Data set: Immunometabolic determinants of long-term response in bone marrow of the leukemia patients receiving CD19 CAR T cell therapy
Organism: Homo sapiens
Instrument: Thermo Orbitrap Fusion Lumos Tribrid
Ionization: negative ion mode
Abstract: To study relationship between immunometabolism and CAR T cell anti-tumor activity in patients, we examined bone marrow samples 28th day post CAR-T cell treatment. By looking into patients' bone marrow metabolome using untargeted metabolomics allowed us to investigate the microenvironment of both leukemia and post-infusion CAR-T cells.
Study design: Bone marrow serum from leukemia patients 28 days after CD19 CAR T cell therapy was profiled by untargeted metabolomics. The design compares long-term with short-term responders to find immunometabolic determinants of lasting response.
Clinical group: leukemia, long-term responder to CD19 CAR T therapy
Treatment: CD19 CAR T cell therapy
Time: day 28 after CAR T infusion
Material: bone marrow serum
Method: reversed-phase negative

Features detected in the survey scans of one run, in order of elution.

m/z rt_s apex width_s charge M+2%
180.9919 434 1.6e5 13 - -
527.0792 435 5.3e5 2 - -
405.1770 435 2.6e5 4 - -
320.0324 435 2.2e5 2 - -
251.0370 435 1.7e5 2 - -
294.1129 435 1.6e5 3 - -
347.9967 435 2.1e5 3 - -
505.1354 435 1.8e5 2 - -
178.2967 436 1.6e5 3 - -
245.1395 437 2.3e5 3 - -
381.0762 437 1.0e6 3 1 -
351.1109 437 4.4e5 3 2 -
587.2878 437 3.0e5 2 - -
144.0455 437 2.0e5 4 - -
209.0795 438 4.9e5 3 - -
310.0506 438 2.3e5 3 - -
125.0972 438 2.0e5 3 - -
189.1132 438 1.8e5 2 - -
273.1244 439 6.0e5 3 - -
255.1139 439 5.2e5 3 1 -
317.1145 439 4.1e5 2 - -
631.1888 439 6.6e5 4 1 7
413.1436 439 1.5e5 2 - -
1051.4017 440 2.0e5 3 1 -
203.1288 441 2.3e5 3 - -
480.2969 442 8.3e5 2 1 -
254.9945 442 6.9e5 4 - -
316.9651 442 3.3e5 4 - -
439.1613 442 2.7e5 2 - -
340.9453 442 3.1e5 3 - -
244.9657 442 2.3e5 4 - -
504.0520 443 1.1e6 2 1 -
539.2501 443 4.7e5 2 - -
494.1936 443 1.9e5 3 - -
150.0561 443 1.7e5 2 - -
134.0611 443 8.5e5 2 - -
625.0955 443 8.5e5 2 - -
352.0141 443 4.1e5 2 - -
316.0374 443 4.1e5 3 - -
627.0929 443 3.8e5 2 - -
424.0139 443 3.3e5 2 - -
330.0322 443 3.2e5 2 - -
408.0487 443 2.9e5 2 - -
384.0247 443 2.5e5 3 - -
430.0305 443 2.1e5 4 - -
439.9862 443 2.0e5 2 - -
357.0511 443 1.8e5 2 - -
609.2534 444 2.8e5 2 - -
243.1238 444 2.1e5 10 - -
703.2097 444 3.7e5 4 2 -
207.0121 444 3.7e5 4 - -
187.0976 444 1.9e5 48 - -
487.1107 445 2.2e5 2 - -
259.1187 445 1.8e5 7 - -
331.1301 446 9.9e5 2 1 -
203.1288 446 5.3e5 3 - -
168.9894 446 4.4e5 26 - -
227.0926 446 4.0e5 3 - -
1039.9957 446 6.5e5 2 2 -
352.0574 447 3.8e5 3 - -
631.1887 448 9.1e5 7 1 7
255.1139 448 2.4e5 5 - -
151.0764 449 3.6e5 3 - -
138.0197 450 5.1e5 12 - -
214.1448 450 4.5e5 3 - -
199.0976 450 4.4e5 3 - -
375.1197 450 1.9e5 2 - -
607.2380 451 3.5e5 3 - -
543.2812 451 2.4e5 2 - -
245.1394 451 2.2e5 3 - -
329.1906 453 5.3e5 3 - -
137.0244 453 4.9e5 4 - -
541.2654 453 4.3e5 3 - -
640.3347 453 2.8e5 2 1 -
453.1568 453 2.0e5 4 - -
255.1139 454 5.0e5 3 - -
464.3019 454 4.4e5 2 - -
649.7259 454 3.2e5 3 2 -
206.9885 455 4.7e5 15 - -
196.9844 455 2.6e5 21 - -
462.1773 455 2.4e5 2 - -
226.9950 456 7.3e5 52 - -
296.0853 456 4.7e5 2 - -
233.1215 456 1.8e5 36 - -
333.0073 456 1.6e5 2 - -
483.1509 457 2.3e5 2 - -
313.1196 457 2.0e5 3 - -
162.8392 457 1.8e5 11 - -
179.0350 457 3.8e5 2 - -
162.9988 457 3.8e5 44 - -
257.1395 457 3.8e5 11 - -
142.9926 457 2.7e5 85 - -
221.8425 457 1.7e5 11 - -
511.2547 457 1.6e5 3 - -
160.8421 457 1.6e5 11 - -
433.2083 458 3.6e5 3 - -
246.0749 458 2.2e5 28 - -
273.1343 458 1.9e5 19 - -
129.9364 458 1.7e5 17 - -
219.8455 459 2.7e5 11 - -
647.7102 459 1.7e5 3 2 -
229.8743 459 2.1e5 28 - -
494.1934 460 5.4e5 3 - -
387.1847 460 3.0e5 4 - -
171.1027 460 2.8e5 5 - -
211.0975 461 1.7e5 4 - -
626.1370 462 3.6e5 2 - -
223.0953 462 2.9e5 3 - -
479.2289 462 2.6e5 2 - -
239.0924 462 2.5e5 3 - -
199.0000 462 1.6e5 19 - -
211.0000 462 5.2e5 22 - -
539.2501 463 3.0e5 2 - -
622.3240 463 2.0e5 3 - -
230.9559 463 1.8e5 29 - -
193.0094 463 2.2e5 18 - -
183.1027 464 1.7e5 3 - -
313.0676 464 2.1e5 2 - -
464.3020 464 1.7e5 2 - -
213.1132 465 2.2e5 3 - -
463.1591 465 2.2e5 2 - -
229.1445 465 1.6e5 13 - -
481.2444 465 8.7e5 3 1 -
610.3602 465 5.8e5 3 - -
159.1027 465 5.1e5 2 - -
614.1709 465 2.4e5 2 - -
350.0129 466 4.5e5 3 - -
483.1509 466 3.8e5 3 - -
304.0073 466 1.9e5 3 - -
640.3345 466 1.0e6 2 1 -
173.0031 466 2.1e5 38 - -
331.1917 468 1.1e6 2 1 -
397.1789 468 6.3e5 2 - -
646.3217 468 5.4e5 3 1 -
132.9907 468 2.0e5 82 - -
241.0105 468 8.9e5 40 1 -
508.0674 468 2.6e5 3 - -
511.2549 468 1.7e5 3 - -
445.1905 468 1.6e5 2 - -
405.1922 469 6.4e5 2 - -
329.1760 469 5.9e5 2 - -
537.2706 469 5.5e5 2 - -
255.0261 469 4.0e5 58 - -
269.1393 469 3.9e5 3 - -
680.3657 469 3.5e5 2 - -
223.0199 469 3.2e5 65 - -
135.0063 469 1.8e5 18 - -
203.1108 469 1.8e5 36 - -
475.2189 470 1.7e5 4 - -
441.1770 470 9.9e5 3 - -
481.3158 471 3.1e5 4 - -
213.1132 471 2.0e5 5 - -
228.1605 472 9.0e5 3 - -
383.1534 472 8.2e5 3 1 -
367.1299 472 9.0e5 2 1 -
389.0912 472 3.3e5 3 - -
323.1403 472 3.3e5 2 - -
646.3216 473 4.7e5 3 1 -
630.1482 473 3.8e5 2 - -
479.2288 473 3.9e5 3 - -
269.1394 473 2.3e5 3 - -
201.0227 474 1.2e6 4 1 -
253.1346 474 9.7e5 2 - -
199.0335 474 3.0e5 2 - -
297.1246 474 2.3e5 2 - -
279.1236 474 2.0e5 2 - -
247.1371 475 1.8e5 34 - -
412.2106 475 3.7e5 2 - -
511.2549 476 4.0e5 5 1 -
155.0714 476 2.7e5 7 - -
119.0502 476 2.5e5 3 - -
259.1550 477 2.2e5 11 - -
476.1829 477 3.4e5 3 - -
261.1526 477 2.5e5 42 - -
385.1691 477 1.5e5 6 - -
175.0248 478 5.3e5 3 - -
583.3128 478 5.3e5 3 - -
113.0244 478 3.0e5 3 - -
554.0729 478 2.3e5 4 - -
301.1059 478 1.8e5 2 - -
313.0317 479 1.8e5 63 - -
211.0975 479 4.5e5 6 - -
525.2705 479 4.2e5 3 - -
237.0352 479 2.8e5 6 - -
539.2501 480 6.4e5 2 - -
225.1133 480 3.8e5 3 - -
235.0199 480 1.7e5 58 - -
619.2898 480 1.7e5 25 - -
253.1346 481 7.6e5 2 - -
555.0809 481 5.2e5 5 1 17
508.0675 481 4.5e5 5 1 -
545.1254 481 3.8e5 6 1 -
297.1246 481 2.9e5 2 - -
271.1550 481 2.9e5 4 - -
539.1083 481 2.7e5 6 - -
641.3548 481 2.5e5 3 - -
577.0621 481 1.8e5 5 - -
313.1196 481 6.9e5 3 - -
231.0065 481 4.4e5 10 - -
411.2393 481 2.1e5 3 - -
219.8455 481 1.9e5 7 - -
176.9979 482 5.8e5 16 - -
208.9843 482 4.8e5 13 - -
387.1846 482 4.3e5 3 - -
471.1509 482 3.1e5 23 - -
521.1335 482 3.0e5 8 - -
216.9927 482 2.1e5 36 - -
527.2864 482 1.7e5 2 - -
129.9364 482 1.6e5 8 - -
583.3126 482 5.3e5 2 1 -
345.0378 482 2.0e5 56 - -
167.1078 482 1.7e5 5 - -
345.2283 483 4.2e5 3 - -
553.2293 483 3.4e5 2 - -
500.1357 484 4.9e5 3 1 -
583.2738 484 1.8e5 2 - -
775.6795 486 1.1e6 3 - -
525.2708 486 1.8e5 2 - -
271.1550 486 4.6e5 3 - -
606.3290 486 4.4e5 3 - -
797.4331 486 2.3e5 2 - -
285.1706 486 1.6e5 3 - -
481.2079 486 1.6e5 3 - -
223.0976 487 6.7e5 2 - -
427.1976 487 8.2e5 3 1 -
522.3437 487 3.1e5 2 - -
313.1196 488 7.0e5 2 - -
159.1027 488 3.5e5 5 - -
417.2134 488 2.5e5 3 - -
511.2547 488 4.3e5 2 - -
628.1326 489 2.2e5 2 - -
224.9793 489 1.8e5 7 - -
565.3019 490 6.0e5 4 1 -
641.3549 490 2.9e5 4 1 -
227.1289 490 2.6e5 8 - -
217.1265 490 1.6e5 39 - -
610.3608 490 3.2e5 2 - -
273.1707 490 2.3e5 6 - -
429.2132 490 1.7e5 4 - -
583.3128 491 4.7e5 2 - -
205.0093 491 4.6e5 30 - -
625.3600 491 1.7e5 3 - -
343.0856 491 1.9e5 4 - -
377.0440 492 2.0e5 48 - -
210.9824 492 1.6e5 19 - -
495.2600 493 8.4e5 3 1 -
786.3920 493 4.1e5 2 - -
493.2444 493 2.4e5 2 - -
225.1497 493 7.5e5 3 - -
451.1412 493 7.0e5 4 1 -
164.9969 493 3.3e5 59 - -
467.2652 494 5.9e5 4 - -
441.2134 494 3.3e5 3 - -
301.2022 494 1.9e5 6 - -
561.2009 494 1.8e5 14 - -
329.2335 495 5.1e5 3 - -
179.0126 495 2.1e5 36 - -
195.0072 495 1.7e5 19 - -
241.1446 495 1.7e5 8 - -
404.2131 496 7.4e5 3 2 -
627.3749 496 4.6e5 3 - -
809.4329 496 4.6e5 3 - -
505.2656 496 3.9e5 3 - -
245.0489 496 2.6e5 3 - -
646.3214 496 9.7e5 3 1 -
159.1027 496 8.7e5 2 - -
209.0036 496 5.1e5 56 - -
461.2396 496 3.3e5 2 - -
145.0082 496 2.7e5 5 - -
244.9854 497 6.5e5 30 - -
513.2705 497 6.2e5 2 - -
190.9935 497 3.2e5 60 - -
247.0198 497 1.9e5 57 - -
192.9894 497 1.1e6 47 - -
579.2784 497 5.2e5 2 - -
180.9895 498 8.2e5 29 - -
274.9952 498 7.9e5 64 - -
532.2895 498 7.3e5 2 - -
518.2280 498 3.9e5 5 2 -
564.2269 498 2.6e5 4 - -
294.9831 498 2.2e5 7 - -
283.0207 499 3.9e5 40 - -
297.0368 499 1.5e5 28 - -
593.2299 499 1.2e6 2 1 -
506.2656 499 8.8e5 2 - -
584.2820 499 7.9e5 2 - -
578.2649 499 5.5e5 2 - -
484.2837 499 4.7e5 2 - -
588.2250 499 4.5e5 2 - -
185.0031 499 3.2e5 27 - -
269.0417 499 1.8e5 23 - -
223.0001 500 1.1e6 24 - -
431.2290 500 4.2e5 3 - -
303.0268 500 3.9e5 71 - -
178.2963 500 3.5e5 7 - -
443.2116 500 3.1e5 4 - -
168.9901 500 1.8e5 8 - -
523.3155 500 1.6e5 2 - -
385.1690 500 5.5e5 5 1 -
174.9988 500 5.4e5 4 - -
497.2758 501 3.6e5 4 - -
431.2110 501 1.8e5 2 - -
509.2390 502 6.9e5 3 - -
253.0102 502 3.7e5 73 - -
224.5635 502 2.9e5 22 - -
162.9988 502 1.7e5 3 - -
116.9957 502 4.4e5 63 - -
166.9927 502 2.9e5 54 - -
378.9842 502 1.9e5 10 - -
572.3262 502 1.9e5 2 - -
507.2237 502 1.6e5 5 - -
287.0323 503 4.6e5 36 - -
487.2551 503 2.1e5 4 - -
225.0158 503 1.6e5 19 - -
528.2637 503 7.0e5 6 1 -
255.0063 504 5.8e5 55 - -
413.2008 504 3.0e5 5 - -
695.3629 504 1.6e5 2 - -
224.0619 504 1.1e6 34 - -
241.1446 504 1.1e6 3 - -
641.3551 504 7.4e5 3 - -
539.2500 504 4.1e5 3 - -
417.2134 504 2.7e5 3 - -
129.9363 504 2.3e5 25 - -
514.2744 504 2.1e5 3 - -
274.9761 504 1.8e5 3 - -
198.9824 505 3.0e5 27 - -
387.1847 505 2.9e5 4 - -
571.0233 505 2.0e5 15 - -
220.9844 505 1.1e6 8 - -
238.9948 505 1.1e6 12 - -
260.9973 505 8.0e5 6 - -
714.3895 505 3.6e5 2 - -
253.1445 505 2.5e5 2 - -
526.2482 505 2.4e5 5 - -
234.9835 505 2.3e5 27 - -
463.3070 505 2.2e5 4 - -
557.0069 505 1.7e5 8 - -
513.2706 506 6.1e5 4 - -
251.1288 506 5.1e5 2 - -
233.0042 506 3.3e5 102 - -
625.3604 506 2.3e5 3 - -
200.9979 506 2.6e5 82 - -
173.9262 506 1.7e5 25 - -
265.0103 507 5.8e5 58 - -
194.9881 507 4.8e5 34 - -
441.2133 507 3.9e5 3 - -
165.0557 508 1.8e5 3 - -
268.9853 508 7.2e5 49 - -
572.3263 508 6.8e5 3 - -
267.0260 508 1.9e5 36 - -
231.1422 508 1.7e5 29 - -
527.0177 508 1.6e5 3 - -
215.0513 509 1.2e6 3 - -
273.0166 509 1.0e6 57 - -
202.9937 509 6.9e5 44 - -
197.0031 509 6.3e5 34 - -
243.0332 509 4.3e5 4 - -
315.0274 509 4.2e5 47 - -
169.0082 509 3.1e5 45 - -
146.9234 509 1.8e5 63 - -
499.2911 510 9.8e5 2 - -
157.0870 510 5.3e5 5 - -
284.9802 510 3.8e5 31 - -
327.2179 510 3.4e5 4 - -
511.2545 510 2.1e5 2 - -
154.9926 510 4.5e5 45 - -
287.2227 510 3.1e5 7 - -
229.8743 510 2.2e5 29 - -
422.9913 510 2.0e5 12 - -
299.1865 511 5.2e5 4 - -
376.0129 511 1.7e5 5 - -
260.9794 511 3.2e5 28 - -
379.0400 511 2.1e5 23 - -
186.9988 512 9.0e5 44 - -
253.1445 512 4.9e5 4 - -
207.0052 512 4.7e5 41 - -
212.9973 512 4.0e5 44 - -
211.0187 512 2.7e5 34 - -
634.3344 512 2.4e5 29 - -
454.9977 512 2.3e5 12 - -
192.9288 512 2.3e5 72 - -
219.8455 512 2.0e5 29 - -
519.0107 512 1.9e5 9 - -
292.0109 512 1.6e5 28 - -
589.0138 512 1.5e5 7 - -
303.0073 512 8.6e5 57 - -
395.0335 512 4.2e5 108 - -
608.3190 512 2.3e5 25 - -
285.0164 513 4.8e5 65 - -
301.0482 513 2.3e5 30 - -
449.0262 513 2.0e5 25 - -
595.2896 514 6.7e5 21 1 -
511.3275 514 5.1e5 2 - -
603.0303 514 1.8e5 12 - -
175.0248 514 4.9e5 3 - -
248.9793 514 4.2e5 10 - -
306.9829 514 2.8e5 8 - -
445.2447 514 2.1e5 2 - -
489.2708 515 9.8e5 5 1 -
